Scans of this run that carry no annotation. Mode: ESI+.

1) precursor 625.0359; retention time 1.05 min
289.9418 2
351.9611 3
393.9709 6
413.9774 3
415.9717 4
455.9857 3
475.9926 4
477.9883 6
540.0056 14
541.0079 5
558.0175 6
622.0284 100
623.0311 37

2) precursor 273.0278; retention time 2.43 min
80.0497 4
80.0950 4
92.0497 44
93.0261 5
93.0515 7
96.0434 6
100.9998 4
108.0444 100
109.0492 12
110.0589 8
115.0272 5
116.0271 5
150.0314 4
155.0884 4
156.0108 29
156.0586 4
172.0478 4
180.1156 4
185.0473 4
195.0941 4
214.1471 4
255.0704 4

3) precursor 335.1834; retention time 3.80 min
107.0419 6
107.0865 9
109.0623 6
110.9756 6
125.0603 6
127.0093 6
135.0489 5
141.0994 6
145.0632 6
149.0551 6
175.0783 6
178.1094 7
189.0549 6
193.0257 6
195.0703 6
196.2402 7
202.1112 6
220.1133 6
233.1136 6
255.9015 8
271.0867 6
335.1823 100

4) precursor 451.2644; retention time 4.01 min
97.0651 8
153.0986 13
190.1178 12
227.1296 9
233.1544 8
249.1482 11
251.1261 9
279.1584 8
335.1826 87
336.1838 19
349.1949 10
377.1914 16
393.1918 8
393.2272 18
394.2235 9
433.1848 8
433.2571 10
434.2583 9
448.2934 13
449.2175 10
449.2558 29
451.2660 100

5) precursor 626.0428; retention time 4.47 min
89.0593 11
117.0913 8
133.0856 15
177.1120 15
221.1362 5
239.1513 5
240.1157 5
283.1776 5
328.1714 5
393.9627 6
456.9909 7
476.9911 6
477.9861 5
535.4117 5
539.9987 11
541.0123 14
558.0015 5
559.0261 8
613.3292 6
622.0291 12
623.0314 100
624.0338 19

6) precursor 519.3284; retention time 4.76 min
95.0839 7
99.0422 7
121.1008 8
143.1078 13
151.0726 7
157.1025 9
193.0894 7
207.0909 9
209.1290 7
247.1408 7
305.1621 7
312.2016 7
333.1671 9
337.1063 7
403.2082 16
419.2358 9
461.2681 7
503.3317 9
517.2737 13
517.3082 17
517.3538 10
519.3284 100

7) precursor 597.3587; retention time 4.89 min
109.0629 9
141.0900 9
149.0745 7
156.9941 7
161.0972 11
167.1053 10
183.1021 11
185.0737 7
211.0914 8
227.1275 7
275.2047 8
292.9576 7
307.1541 7
367.2067 7
409.1911 7
423.1968 15
438.2327 8
440.2335 8
542.3187 8
579.3145 9
595.3455 17
597.3582 100

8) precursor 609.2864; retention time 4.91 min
125.0952 10
133.0644 10
133.0976 9
145.1015 10
171.1044 10
189.1071 10
197.0779 11
209.0772 11
209.1200 10
227.1262 10
233.0922 9
267.1551 11
349.1995 14
369.2264 10
419.2380 17
421.1842 17
423.1942 13
435.2030 16
436.1969 10
607.3356 15
607.3705 22
609.2873 100

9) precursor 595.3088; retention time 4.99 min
107.0846 9
135.0762 9
161.0966 9
171.1012 9
193.1189 8
209.0795 38
209.1212 12
227.1289 11
377.1992 9
379.2089 9
383.2060 8
387.1994 9
407.2052 22
408.2022 9
409.1792 10
409.2206 30
435.2020 11
437.2050 9
483.2373 8
592.3577 8
593.3323 15
595.3095 100

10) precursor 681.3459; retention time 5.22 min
121.1041 9
151.0774 12
171.1391 16
175.1140 11
181.1197 11
203.0720 9
211.1289 13
227.1257 15
228.1327 10
267.1255 27
275.2006 9
283.1529 11
363.1901 10
378.2088 9
437.2191 11
491.3477 9
493.2419 23
679.3206 21
679.3843 15
679.3981 11
679.4622 20
681.3454 100

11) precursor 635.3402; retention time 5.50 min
125.0946 12
149.0956 14
165.0898 11
189.1107 18
193.1227 10
195.1384 11
227.1290 16
241.1499 12
245.1390 18
249.1091 26
250.1097 16
266.1519 16
320.1476 10
409.2191 13
411.2498 11
415.2193 13
433.2348 10
447.2304 20
475.2245 13
476.3151 13
633.3596 47
635.3394 100

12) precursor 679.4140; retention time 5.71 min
97.1056 6
107.0866 7
108.0870 5
175.1125 6
184.0742 7
193.1198 7
227.1293 7
239.1385 7
274.1610 6
299.1458 7
337.1610 6
367.3044 8
375.2086 6
425.3238 8
437.2067 5
453.2443 8
469.2827 7
483.3335 6
676.3296 10
677.3625 19
677.4064 15
679.4159 100

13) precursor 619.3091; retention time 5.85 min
227.1301 12
248.9191 8
287.9497 7
288.9298 8
289.9412 13
290.9245 9
292.9259 7
331.9520 15
349.9721 10
351.9592 16
371.9719 9
393.9697 29
413.9753 18
415.9733 20
455.9882 18
457.9859 7
475.9931 18
477.9884 40
540.0070 100
541.0065 13
558.0162 35
619.3094 98

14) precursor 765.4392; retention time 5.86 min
137.0927 9
148.1132 9
155.0862 12
175.0994 8
189.1107 9
211.0971 8
227.1274 12
304.2131 8
319.1861 8
351.2213 8
393.1786 8
407.2171 8
437.2142 23
489.2005 8
577.3361 13
578.3401 8
617.3749 8
692.4237 8
762.4789 12
763.4166 24
763.4727 11
765.4363 100

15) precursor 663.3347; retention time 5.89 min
107.0831 7
125.0931 8
133.0894 6
135.0806 6
139.0747 7
146.1035 6
175.1100 7
184.0724 10
217.1481 8
231.1374 6
239.1234 6
257.1601 7
319.1640 5
337.2113 6
349.1832 6
438.2686 7
449.3100 6
473.3524 7
515.2596 6
625.4126 6
661.3914 10
663.3350 100

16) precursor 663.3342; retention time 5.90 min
109.1014 5
125.0244 5
135.1178 5
139.0747 7
145.0994 6
149.1342 7
189.1106 6
211.1420 6
227.1261 9
231.1212 5
241.1693 5
269.1946 5
281.1291 6
351.1357 6
351.1768 5
351.2290 5
449.2605 6
544.3810 6
563.3978 5
661.3140 5
661.3806 9
663.3303 100

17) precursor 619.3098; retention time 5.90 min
125.0960 11
135.0799 8
267.9451 7
287.9496 7
291.9379 10
331.9541 9
349.9597 7
351.9613 17
353.9532 7
373.9658 7
393.9701 20
413.9750 17
415.9709 20
416.9550 7
455.9890 18
457.9822 8
475.9922 37
477.9872 44
478.9887 8
540.0049 100
558.0145 51
619.3085 68

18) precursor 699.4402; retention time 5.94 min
133.0875 4
137.0959 4
171.1297 3
177.1135 4
189.1099 4
227.1275 3
227.2015 5
263.1516 3
308.1575 4
363.2507 3
371.1655 4
453.2401 4
475.2590 3
485.2791 3
511.3400 7
600.4664 4
605.3464 4
605.4196 19
606.4278 8
696.4140 4
697.4218 8
699.4427 100

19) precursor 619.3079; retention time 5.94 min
204.9785 7
227.1281 9
274.9268 5
291.9369 7
292.9199 5
309.9529 7
329.9548 6
331.9530 14
349.9583 6
351.9611 7
353.9615 7
373.9655 7
393.9704 30
411.9813 8
413.9757 18
415.9727 14
455.9866 19
475.9942 22
477.9892 37
540.0053 100
558.0154 35
619.3082 58

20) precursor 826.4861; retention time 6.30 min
97.1017 7
125.0958 18
133.0817 10
163.0620 8
171.1011 7
184.0728 7
189.1125 10
227.1282 95
228.1314 19
239.2361 7
245.1385 100
246.1412 29
254.1492 5
278.1587 5
313.2738 88
314.2777 17
315.2827 6
410.3282 6
435.2649 6
483.3680 47
484.3676 18
485.3820 11

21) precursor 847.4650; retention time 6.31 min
91.0564 4
146.0940 4
151.0750 4
184.0751 4
227.1293 6
245.1383 11
246.1459 5
255.2309 4
273.1859 5
310.2854 4
313.2816 7
314.2772 7
341.2100 7
413.2066 4
483.3695 4
484.3745 6
591.2255 17
592.2180 5
659.3602 10
751.5235 6
845.4888 4
847.4634 100

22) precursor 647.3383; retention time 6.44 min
102.0695 5
121.0636 5
171.1351 5
175.1128 6
188.0859 6
201.1469 5
206.1257 5
213.1210 5
227.1276 13
264.1122 5
281.2480 5
307.2031 8
317.1746 7
435.3327 5
442.2676 6
459.2748 6
463.2730 5
489.2904 7
527.3931 9
612.1657 6
645.4006 11
647.3405 100

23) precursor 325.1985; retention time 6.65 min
103.0578 35
108.0559 36
119.0887 53
135.1202 39
146.0723 35
161.0145 29
171.1481 28
184.2052 54
185.1930 24
186.2224 100
187.2218 23
191.1765 43
195.1732 29
219.2135 29
251.0454 20

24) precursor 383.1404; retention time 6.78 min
107.0954 4
122.1043 4
123.0568 4
133.1048 5
137.0923 4
146.9714 4
152.0627 5
153.0685 8
159.1171 4
161.1306 4
187.1475 6
197.1338 4
221.1515 5
233.0371 14
234.0469 8
251.0516 10
297.2818 5
324.3227 5
327.0060 4
327.0784 100
328.0800 16
329.0869 5

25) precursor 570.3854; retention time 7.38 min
89.0595 54
124.0786 18
133.0862 48
177.1117 100
178.1174 17
188.1035 24
195.1242 19
221.1377 18
283.1759 37
287.1402 20
305.1550 19
313.2742 19
333.1868 26
347.1666 18
349.1834 21
375.2002 24
377.2158 45
421.2391 23
457.3138 31
481.2634 24
485.3416 19
567.3843 20

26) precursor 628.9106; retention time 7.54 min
89.0586 7
133.0867 12
144.0776 3
166.0888 3
177.1114 10
221.1384 3
243.1194 2
289.1618 4
301.2107 2
311.2920 4
333.1875 8
375.2000 3
377.2145 11
419.2240 3
421.2406 6
428.3045 3
435.2209 3
471.3293 3
611.3152 2
613.3383 2
628.9090 100

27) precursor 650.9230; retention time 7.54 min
133.0867 23
144.0748 11
177.1136 17
184.0747 39
185.0773 8
195.0674 8
211.0941 10
221.1373 22
251.1142 12
281.1359 8
329.1748 9
333.1881 15
347.1907 9
365.1979 11
367.1980 11
377.2129 19
413.2827 10
463.3040 10
505.3483 9
574.4336 9
648.4202 13
650.9227 100

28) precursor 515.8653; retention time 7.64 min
87.0440 19
89.0610 74
117.0912 20
133.0857 100
171.1382 62
172.1376 17
177.1139 65
189.1136 20
213.1114 16
221.1378 19
227.1299 21
245.1389 29
283.1788 17
283.2628 31
289.1620 21
313.2754 26
331.1754 18
333.1901 41
375.1997 21
377.2174 48
437.2373 17
463.2540 16

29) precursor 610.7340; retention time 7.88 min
89.0596 59
133.0861 85
166.0894 15
177.1124 100
178.1167 19
188.1040 19
210.1177 19
221.1411 18
254.1431 15
283.1753 54
289.1662 16
331.1754 17
333.1897 36
377.2155 54
393.2129 14
419.2246 17
421.2416 36
435.2181 15
437.2340 19
499.3570 15
525.2864 16
569.3153 22

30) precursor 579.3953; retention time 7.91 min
89.0591 57
102.0663 15
133.0854 100
146.0939 15
177.1128 86
178.1197 15
221.1397 26
243.1152 14
283.1743 19
333.1877 49
334.1963 14
349.1814 19
375.2003 17
377.2157 36
378.2223 16
413.2888 16
419.2218 19
421.2405 41
465.2695 15
483.3663 14
543.3882 15
577.3978 27

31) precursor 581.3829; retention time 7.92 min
89.0591 60
133.0860 100
144.0774 27
166.0901 24
177.1119 57
221.1412 27
283.1751 31
333.1888 31
377.2147 50
419.2246 38
421.2421 42
428.3098 21
441.3269 19
471.3272 23
507.2744 27
525.2886 26
557.4045 24
579.4262 54
581.3753 21

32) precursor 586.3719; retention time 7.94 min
101.0692 33
109.0664 35
113.0644 35
121.1018 33
123.0789 35
133.0930 34
151.0763 35
165.0855 45
173.0945 33
187.1475 35
199.1391 34
261.1461 43
262.2609 37
311.2954 100
333.1713 80
393.2377 34
413.9695 45
425.3405 46
431.3093 45
582.6982 43
583.3708 76
584.4203 35

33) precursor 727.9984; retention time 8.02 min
89.0594 45
117.0907 13
133.0861 100
144.0772 22
166.0906 23
175.0969 9
177.1128 79
178.1149 10
188.1038 20
210.1165 14
221.1384 29
232.1293 8
265.1656 9
283.1752 15
289.1620 9
331.1707 8
333.1877 20
341.3417 12
377.2141 27
421.2410 24
701.3922 9
727.9987 14

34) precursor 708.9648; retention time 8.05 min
89.0592 4
133.0860 8
144.0770 3
166.0897 3
177.1129 5
188.1032 3
210.1152 1
221.1383 2
283.1758 2
289.1638 1
333.1881 4
334.1921 1
375.1978 2
377.2154 4
419.2241 1
421.2407 4
422.2435 1
463.2508 1
471.3301 1
657.3657 1
701.3899 2
708.9643 100

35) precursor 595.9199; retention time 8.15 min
89.0593 68
97.1001 15
133.0860 100
134.0896 10
144.0769 17
166.0914 14
177.1122 76
188.1034 15
199.0949 11
221.1397 24
265.1642 9
283.1772 22
333.1889 33
334.1932 9
377.2161 40
419.2259 19
421.2394 31
435.2158 10
465.2640 13
471.3243 9
513.3785 9
569.3131 14

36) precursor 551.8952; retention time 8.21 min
117.0922 38
133.0849 73
171.1397 92
173.1546 100
177.1119 65
231.1926 32
311.2163 45
333.1870 32
371.2367 44
387.2728 43
429.2863 33
445.3125 38
485.3379 42
503.3519 31
505.3321 46
549.3740 40
549.4194 37

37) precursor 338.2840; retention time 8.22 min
95.0714 6
109.1039 5
134.0967 53
135.0983 5
150.0760 5
212.1649 5
216.0930 9
240.1717 8
266.1935 11
267.2000 17
268.2025 7
280.2052 6
338.2849 100

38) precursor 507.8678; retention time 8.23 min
89.0598 82
111.1142 22
117.0896 17
133.0852 100
177.1140 69
221.1408 26
261.1293 15
289.1640 13
333.1897 29
347.1688 17
375.2011 13
377.2138 48
421.2419 24
441.3188 16
463.2556 18
471.3291 28
479.2473 14
481.2612 58
482.2624 27
485.3482 15
499.3605 22
506.3367 13

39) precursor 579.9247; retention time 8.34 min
115.1120 36
117.0902 34
123.0442 100
173.1537 59
231.2001 15
232.1983 8
233.1745 13
311.2202 18
313.1938 8
321.1707 10
369.2614 9
371.2420 18
389.2518 10
427.3026 12
429.2821 11
445.3122 8
487.3217 10
505.3417 16
543.3733 8
563.3740 8
577.4044 37
578.4142 21

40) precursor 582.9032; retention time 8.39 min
95.0857 2
173.1540 3
195.1016 2
229.1099 2
229.2117 2
309.2761 2
311.2218 2
311.2521 2
371.2397 2
372.2433 2
427.3010 2
429.2809 2
430.2770 2
447.2891 2
488.3218 2
545.3990 2
563.3651 2
582.9028 100

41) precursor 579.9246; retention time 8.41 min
79.0524 28
115.0744 31
115.1129 39
116.1236 28
133.0858 48
164.9205 32
173.1530 100
175.1337 29
179.1625 28
183.1008 29
199.1187 34
199.1730 32
231.1983 50
259.1678 27
263.1649 29
311.2194 33
369.2605 56
371.2443 29
447.2964 33
503.3525 31
577.4077 98
578.4120 99

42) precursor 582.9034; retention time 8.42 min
135.1226 14
139.0759 15
149.0983 9
166.9176 9
167.1111 12
173.1533 14
195.1023 14
199.1729 14
205.1209 10
229.1081 11
229.1578 9
275.1636 14
293.1786 26
309.2809 14
371.2453 9
499.4062 9
530.3699 9
563.3752 9
569.3132 10
580.4542 15
581.3594 13
582.9034 100

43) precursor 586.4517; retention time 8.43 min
109.1040 33
133.0863 36
149.0953 67
153.0905 33
165.0905 29
167.1071 100
183.1045 41
195.0995 48
211.1510 30
229.1554 34
263.1613 47
275.1653 58
293.1796 97
305.1294 29
307.1874 44
311.2957 36
331.1506 31
333.1661 67
431.3041 31
582.8976 49
583.4009 72
583.8917 35

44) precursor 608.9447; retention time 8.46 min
115.1108 21
117.0910 73
123.0415 21
171.1385 100
172.1443 27
173.1523 99
174.1586 21
175.1339 21
183.1025 19
191.1132 19
231.1942 29
311.2216 22
369.2632 24
371.2462 23
387.2665 22
429.2849 25
447.2938 24
503.3516 19
505.3416 26
551.3920 19
563.3854 25
603.4123 23

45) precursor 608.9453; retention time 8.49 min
115.1126 31
117.0901 32
171.1381 41
173.1535 100
174.1579 12
175.1312 14
231.1955 36
233.1745 14
311.2182 28
313.1985 10
369.2588 26
371.2400 19
387.2697 12
389.2539 14
427.3039 12
429.2830 24
430.2841 10
445.3146 23
447.2937 11
505.3359 14
543.3845 19
563.3752 14

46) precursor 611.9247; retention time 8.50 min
115.1122 1
117.0907 2
171.1375 3
173.1556 5
175.1273 1
231.1981 1
233.1736 1
311.2190 1
369.2605 2
371.2385 2
411.3631 2
429.2834 2
445.3159 1
447.2911 1
505.3355 1
543.3865 1
563.3731 1
601.4312 1
611.9252 100

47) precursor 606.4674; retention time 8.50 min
115.1116 54
117.0910 49
171.1356 18
173.1537 100
174.1572 15
175.1321 21
231.1970 32
232.1991 14
233.1762 26
255.1554 16
289.2350 15
311.2191 16
369.2620 18
371.2401 26
387.2745 18
389.2528 16
427.3037 19
429.2805 26
445.3142 17
505.3342 17
563.3762 21
604.4254 15

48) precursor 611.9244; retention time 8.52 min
115.1105 1
117.0909 1
171.1402 2
173.1550 4
231.1950 1
311.2224 1
369.2607 2
371.2424 2
387.2693 1
411.3614 2
429.2826 2
445.3091 1
447.2915 1
477.3442 1
485.3427 3
487.3235 2
505.3366 1
544.3907 1
609.4396 1
611.9251 100

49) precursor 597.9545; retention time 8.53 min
101.0941 14
115.1113 33
117.0921 71
123.0806 13
157.1237 13
171.1397 33
173.1540 100
175.1330 17
231.2026 15
233.1770 24
311.2193 27
315.1534 18
343.2253 15
345.2054 17
369.2630 20
371.2395 18
387.2747 18
427.3008 20
429.2784 21
445.3132 13
487.3279 18
595.4281 15

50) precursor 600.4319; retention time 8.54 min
81.0706 13
115.1108 52
117.0905 38
171.1374 44
173.1538 100
174.1558 14
189.1526 13
233.1760 14
255.1539 13
311.2217 32
317.1827 16
333.1802 15
345.2030 52
346.2100 17
371.2373 34
387.2704 24
427.3040 14
429.2832 13
445.3214 15
487.3235 28
503.3557 15
545.3870 17

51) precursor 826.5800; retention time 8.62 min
105.0690 11
109.0997 10
165.0907 11
171.1380 12
205.0862 10
227.1328 13
245.1412 18
309.2879 10
397.2206 9
405.3250 15
409.3281 10
424.3441 9
441.2944 23
442.3300 11
484.3630 9
487.3060 15
497.3385 9
551.2736 11
823.5389 61
824.0397 100
824.5403 50
825.0428 27

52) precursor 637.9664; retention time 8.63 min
115.1112 62
117.0908 45
173.1536 100
174.1596 25
175.1314 23
214.1593 18
231.1958 36
233.1740 19
311.2214 22
312.2207 12
369.2618 19
371.2397 19
387.2723 19
427.3027 17
429.2776 27
487.3222 16
503.3524 12
505.3313 12
543.3823 17
622.4218 12
635.4557 30
636.4528 17

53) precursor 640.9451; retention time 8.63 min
115.1113 3
117.0893 1
173.1545 5
231.1935 2
255.1575 1
255.2288 1
311.2188 1
313.1945 1
369.2621 1
371.2394 2
387.2715 1
389.2564 1
427.2996 1
429.2828 2
430.2822 1
445.3147 1
544.3852 1
561.3962 1
563.3828 1
638.4553 1
640.9454 100

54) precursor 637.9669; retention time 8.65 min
115.1124 33
117.0909 24
173.1535 100
174.1570 15
175.1336 9
185.1342 9
231.1958 30
233.1754 14
255.1565 10
289.2364 10
311.2195 16
313.1991 8
369.2632 20
371.2405 15
387.2689 10
427.3028 12
429.2840 20
445.3113 12
485.3479 11
487.3212 11
561.4006 8
635.4427 12

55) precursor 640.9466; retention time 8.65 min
115.1106 2
117.0920 1
173.1537 5
174.1581 1
231.1947 2
311.2206 2
369.2604 2
371.2398 1
387.2700 1
427.3017 1
429.2825 2
445.3107 1
447.2901 1
485.3473 1
487.3298 1
503.3552 1
601.4281 1
621.4263 1
640.9453 100

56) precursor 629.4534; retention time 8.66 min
115.0736 12
115.1113 27
117.0908 28
173.1536 100
174.1577 15
175.1290 17
231.1954 27
233.1752 14
255.1592 10
311.2205 17
369.2621 27
371.2383 21
387.2711 15
427.3112 13
429.2816 36
445.3127 14
485.3428 13
487.3254 11
503.3561 12
543.3922 19
545.3598 10
627.4624 14

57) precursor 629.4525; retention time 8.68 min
115.0733 11
115.1108 55
117.0905 47
173.1543 100
174.1593 14
175.1318 17
231.1946 25
233.1733 16
311.2173 18
313.2015 10
369.2607 19
371.2401 27
387.2722 20
429.2835 26
430.2848 12
445.3122 18
487.3236 22
503.3519 24
543.3877 12
545.3762 11
627.4718 18
629.4451 15

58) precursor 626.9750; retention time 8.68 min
115.1116 52
116.1152 15
117.0907 67
173.1532 100
174.1585 15
175.1348 19
231.1947 21
233.1757 38
289.2386 11
291.1568 12
311.2198 16
313.2026 13
369.2630 18
387.2707 16
429.2843 22
445.3152 19
485.3424 12
487.3222 14
543.3901 14
561.4068 11
625.0366 11
625.4468 21

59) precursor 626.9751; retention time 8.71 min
115.1117 45
117.0905 73
118.0951 13
173.1536 100
174.1585 14
175.1313 25
175.1520 19
231.1977 23
313.1963 20
345.2031 39
371.2425 63
387.2725 21
411.3546 17
429.2774 19
445.3108 22
477.9850 14
485.3466 21
486.3441 15
503.3580 22
601.4299 14
625.0379 14
625.4494 30

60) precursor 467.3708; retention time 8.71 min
99.0431 9
107.0839 12
109.1059 9
121.0635 9
127.1148 8
129.0734 10
130.1162 9
165.1248 15
171.1375 8
205.0747 8
214.2489 6
229.1847 8
251.1199 10
332.2751 9
338.3319 11
453.3630 8
464.3964 5
467.3698 100

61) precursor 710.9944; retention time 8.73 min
89.0593 3
127.1101 3
133.0869 5
171.1382 100
172.1406 13
177.1143 4
199.1676 2
215.1637 3
229.1385 3
289.1613 3
303.2153 3
313.3113 2
333.1903 5
377.2165 4

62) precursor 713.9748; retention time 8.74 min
157.1214 4
171.1385 90
172.1416 10
215.1639 4
216.1677 2
217.1463 2
227.1282 6
242.2846 3
289.1587 3
333.1898 3
377.2145 10
397.2243 4
413.2859 2
419.2256 3
421.2405 2
429.2857 2
443.2652 3
483.3619 4
493.3463 2
710.9928 2
711.4902 3
713.9757 100

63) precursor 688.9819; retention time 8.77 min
89.0599 3
117.0916 3
133.0865 3
171.1383 100
172.1416 13
177.1116 3
215.1625 2
289.1635 3
303.2205 2
333.1900 3
377.2135 6
421.2431 2
688.9753 2

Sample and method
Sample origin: Homo sapiens
Mass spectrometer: maXis
Preparation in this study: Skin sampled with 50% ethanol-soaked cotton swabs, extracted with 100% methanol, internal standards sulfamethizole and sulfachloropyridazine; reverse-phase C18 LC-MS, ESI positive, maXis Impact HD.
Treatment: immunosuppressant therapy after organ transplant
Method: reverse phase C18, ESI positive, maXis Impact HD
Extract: methanol 100%
Time: clinic visit
Material: face skin swab
Clinical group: transplant recipients, chronic illness
Side: Left
Title: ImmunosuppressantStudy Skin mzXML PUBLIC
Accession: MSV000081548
